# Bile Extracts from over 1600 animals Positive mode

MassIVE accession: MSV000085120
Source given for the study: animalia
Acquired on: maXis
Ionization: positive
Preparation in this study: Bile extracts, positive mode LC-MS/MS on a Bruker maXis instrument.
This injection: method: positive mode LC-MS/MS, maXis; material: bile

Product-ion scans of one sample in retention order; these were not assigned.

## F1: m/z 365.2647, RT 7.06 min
131.9718 ... 2.8, 184.0764 ... 2.6, 299.1940 ... 3.9, 363.2491 ... 4.3, 363.2957 ... 3.8, 365.2631 ... 100.0

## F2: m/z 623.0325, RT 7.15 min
158.9630 ... 4.2, 204.9713 ... 4.3, 226.9550 ... 4.9, 269.9322 ... 4.3, 287.9510 ... 5.7, 289.9465 ... 4.9, 290.9264 ... 5.6, 321.2303 ... 8.1, 329.9462 ... 4.2, 331.9517 ... 15.2, 333.9388 ... 6.5, 351.9545 ... 6.6, 353.9539 ... 5.9, 373.9741 ... 6.3, 393.9663 ... 19.6, 395.9676 ... 9.1, 411.9792 ... 4.2, 413.9744 ... 21.9, 415.9706 ... 17.3, 416.9437 ... 5.1, 455.9836 ... 29.2, 457.9847 ... 8.7, 475.9909 ... 18.4, 477.8961 ... 4.2, 477.9901 ... 33.7, 478.9857 ... 7.6, 540.0049 ... 100.0, 541.0079 ... 15.3, 558.0147 ... 29.5, 559.0261 ... 4.3, 620.5021 ... 4.3, 623.0303 ... 92.4

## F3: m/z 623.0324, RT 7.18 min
125.9922 ... 7.5, 245.9330 ... 5.3, 269.9367 ... 7.1, 287.9395 ... 10.8, 289.9379 ... 8.2, 290.9296 ... 6.8, 291.9371 ... 7.7, 311.9482 ... 7.0, 321.2378 ... 6.9, 329.9542 ... 9.1, 331.9553 ... 17.2, 333.9479 ... 7.6, 349.2581 ... 4.4, 349.9673 ... 4.4, 351.9613 ... 11.5, 352.9486 ... 4.4, 353.9495 ... 4.4, 391.9597 ... 4.9, 393.9707 ... 27.3, 395.9624 ... 10.7, 413.9787 ... 13.7, 415.9671 ... 13.7, 416.9600 ... 5.0, 455.9851 ... 20.9, 457.9850 ... 9.4, 475.9944 ... 20.7, 476.9938 ... 4.4, 477.9854 ... 40.3, 478.9951 ... 7.9, 539.8747 ... 5.3, 540.0049 ... 100.0, 541.0135 ... 12.2, 558.0143 ... 38.5, 559.0093 ... 4.7, 621.3987 ... 4.4, 623.0286 ... 85.6

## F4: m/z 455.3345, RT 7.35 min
135.1094 ... 5.3, 151.0737 ... 5.3, 185.0699 ... 6.5, 320.8829 ... 5.6, 387.2763 ... 6.5, 453.2972 ... 8.6, 455.3345 ... 100.0

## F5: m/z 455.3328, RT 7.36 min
119.0913 ... 5.0, 140.0688 ... 8.9, 210.1877 ... 4.9, 294.2678 ... 5.9, 397.1758 ... 5.2, 422.2982 ... 5.4, 455.3317 ... 100.0

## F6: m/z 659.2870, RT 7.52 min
150.9442 ... 3.3, 151.0181 ... 3.3, 241.1137 ... 3.2, 272.8836 ... 3.3, 301.2054 ... 6.3, 313.2657 ... 3.3, 319.2309 ... 4.4, 325.1631 ... 3.3, 333.2088 ... 2.9, 333.2460 ... 4.6, 333.2831 ... 7.9, 335.2543 ... 11.4, 347.1995 ... 3.7, 347.2552 ... 15.8, 348.2621 ... 6.4, 351.2360 ... 3.1, 357.2070 ... 3.7, 365.2595 ... 4.0, 366.3246 ... 2.9, 379.2812 ... 3.9, 531.3215 ... 4.7, 621.4102 ... 3.0, 659.2875 ... 100.0

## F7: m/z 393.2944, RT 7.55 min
123.0752 ... 1.0, 135.1499 ... 1.1, 149.1401 ... 1.0, 188.9865 ... 1.3, 201.0434 ... 1.1, 249.1481 ... 1.0, 267.2753 ... 1.0, 327.2280 ... 1.3, 360.2426 ... 1.1, 391.1775 ... 1.1, 391.2263 ... 3.0, 391.2781 ... 3.4, 393.2941 ... 100.0

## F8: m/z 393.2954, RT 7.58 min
237.1431 ... 0.9, 327.2183 ... 1.4, 348.2550 ... 0.5, 391.2825 ... 3.4, 393.2949 ... 100.0

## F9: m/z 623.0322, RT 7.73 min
121.0668 ... 4.2, 125.9902 ... 4.1, 188.0042 ... 4.0, 229.9220 ... 4.5, 239.1252 ... 4.6, 287.9450 ... 11.8, 289.9436 ... 11.7, 290.9207 ... 9.0, 291.9431 ... 4.7, 309.9429 ... 5.6, 311.9159 ... 4.1, 329.9568 ... 7.2, 331.9537 ... 12.2, 349.9654 ... 6.2, 351.9623 ... 11.5, 353.9511 ... 10.2, 373.9642 ... 7.1, 391.9380 ... 4.5, 393.9704 ... 17.3, 394.9381 ... 5.3, 395.9587 ... 5.1, 411.9848 ... 8.9, 413.9766 ... 15.6, 415.9712 ... 23.3, 455.9958 ... 26.8, 457.9883 ... 12.1, 475.9970 ... 27.0, 477.9893 ... 47.4, 520.0141 ... 5.4, 540.0078 ... 83.6, 541.0044 ... 11.2, 558.0183 ... 34.7, 559.0167 ... 5.5, 621.4222 ... 10.7, 621.4676 ... 5.8, 623.0363 ... 100.0

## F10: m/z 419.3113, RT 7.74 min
219.1735 ... 5.6, 221.0593 ... 7.3, 257.1588 ... 5.5, 269.1816 ... 11.7, 417.2834 ... 8.3, 417.3370 ... 7.7, 419.3148 ... 100.0

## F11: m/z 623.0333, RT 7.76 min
125.9899 ... 7.5, 184.0747 ... 4.5, 204.9755 ... 5.1, 213.1211 ... 4.5, 226.9786 ... 6.0, 248.9786 ... 4.4, 274.9307 ... 6.6, 287.9587 ... 5.3, 289.9452 ... 9.9, 331.9507 ... 12.5, 351.9466 ... 8.2, 352.9376 ... 6.7, 353.9522 ... 4.9, 354.9407 ... 5.5, 371.9678 ... 6.5, 393.9680 ... 24.6, 394.9593 ... 5.6, 395.9654 ... 7.3, 413.9807 ... 11.0, 415.9617 ... 13.2, 455.9864 ... 22.6, 475.9907 ... 25.1, 477.9846 ... 44.5, 478.9915 ... 9.4, 493.9973 ... 4.7, 539.9009 ... 7.2, 540.0054 ... 100.0, 540.9937 ... 11.5, 557.9340 ... 5.7, 558.0212 ... 41.1, 559.0329 ... 5.5, 619.4493 ... 5.7, 620.4542 ... 7.3, 621.3668 ... 4.5, 621.4354 ... 6.6, 623.0306 ... 83.1

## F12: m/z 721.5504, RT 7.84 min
135.0034 ... 4.4, 139.0023 ... 5.2, 158.9628 ... 15.3, 184.0730 ... 27.7, 200.9474 ... 4.1, 226.9483 ... 9.4, 251.1238 ... 21.3, 361.2695 ... 5.6, 363.1699 ... 8.2, 363.2457 ... 100.0, 364.2557 ... 31.0, 365.2415 ... 6.9, 367.2657 ... 5.9, 381.3062 ... 4.9, 385.2329 ... 9.5
